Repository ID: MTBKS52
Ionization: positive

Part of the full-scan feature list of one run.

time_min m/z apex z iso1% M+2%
3.18 223.116 4.2e1 - - -
3.18 623.223 3.6e1 - - -
3.20 146.067 5.2e1 - - -
3.21 442.038 2.5e1 - - -
3.21 407.167 2.1e1 - - -
3.22 483.059 6.5e1 - - -
3.22 249.082 6.2e1 - - -
3.22 207.070 5.8e1 - - -
3.22 158.008 1.3e1 - - -
3.23 102.096 1.5e1 - - -
3.27 342.216 3.0e1 - - -
3.27 727.218 1.9e1 - - -
3.27 102.092 1.6e1 - - -
3.27 182.972 1.3e1 - - -
3.30 756.222 2.9e1 - - -
3.30 494.177 2.7e1 - - -
3.31 141.964 6.4e1 - - -
3.31 641.148 1.4e1 - - -
3.31 170.064 2.2e1 - - -
3.32 171.071 5.3e1 - - -
3.32 195.072 2.3e1 - - -
3.33 261.152 7.1e1 - - -
3.33 266.166 3.7e1 - - -
3.33 102.098 2.0e1 - - -
3.36 759.218 1.6e1 - - -
3.37 130.010 1.2e1 - - -
3.38 259.116 2.8e1 - - -
3.38 145.087 1.5e1 - - -
3.40 599.176 6.3e1 - - -
3.40 551.934 4.6e1 3 99 -
3.41 111.023 2.6e1 - - -
3.42 130.968 3.8e1 - - -
3.42 556.263 1.4e1 - - -
3.44 503.222 2.1e1 - - -
3.44 112.017 1.3e1 - - -
3.45 147.051 4.2e1 - - -
3.47 693.106 1.6e1 - - -
3.48 102.095 1.8e1 - - -
3.50 374.241 4.6e1 - - -
3.50 467.149 2.3e1 - - -
3.51 155.005 1.7e1 - - -
3.53 111.021 2.8e1 - - -
3.53 130.163 1.3e1 - - -
3.54 530.271 1.4e1 - - -
3.55 334.044 5.8e1 - - -
3.55 594.819 5.3e1 - - -
3.55 117.094 4.3e1 - - -
3.56 377.182 1.4e1 - - -
3.57 457.122 5.3e1 - - -
3.57 147.046 1.7e1 - - -
3.58 295.135 6.1e1 - - -
3.59 245.190 3.8e1 - - -
3.59 111.024 2.8e1 - - -
3.59 680.087 2.8e1 - - -
3.59 675.105 1.2e1 - - -
3.60 564.162 5.6e1 - - -
3.60 1743.501 5.0e1 - - -
3.60 681.090 4.4e1 1 33 -
3.60 581.719 3.1e1 - - -
3.60 607.128 1.6e1 - - -
3.61 724.073 2.3e1 - - -
3.61 924.639 1.5e1 - - -
3.62 634.073 5.0e1 - - -
3.63 239.138 3.2e1 - - -
3.64 130.162 4.8e1 - - -
3.64 437.198 2.0e1 - - -
3.66 727.227 6.5e1 - - -
3.66 114.974 1.4e1 - - -
3.67 112.019 1.3e1 - - -
3.68 347.075 1.8e1 - - -
3.69 406.172 3.4e1 - - -
3.70 655.208 2.3e1 - - -
3.70 431.103 1.8e1 - - -
3.70 774.222 4.1e1 - - -
3.72 113.969 4.4e1 - - -
3.73 186.961 3.0e1 - - -
3.73 158.012 1.3e1 - - -
3.74 111.022 2.8e1 - - -
3.74 727.216 2.7e1 - - -
3.74 948.457 1.3e1 - - -
3.75 667.863 3.0e1 - - -
3.75 102.096 1.7e1 - - -
3.75 128.955 4.2e1 - - -
3.76 130.971 4.6e1 - - -
3.76 245.195 4.2e1 - - -
3.77 408.186 5.4e1 - - -
3.77 451.134 3.3e1 - - -
3.78 743.210 5.5e1 - - -
3.79 433.124 3.4e1 - - -
3.79 114.973 1.4e1 - - -
3.80 341.148 1.7e1 - - -
3.81 608.114 6.2e1 - - -
3.81 1214.237 6.2e1 - - -
3.81 614.173 4.2e1 - - -
3.81 1795.409 2.6e1 - - -
3.81 558.283 1.5e1 - - -
3.81 1163.323 6.5e1 - - -
3.81 1741.462 6.2e1 - - -
3.81 680.082 5.3e1 - - -
3.81 681.086 4.4e1 - - -
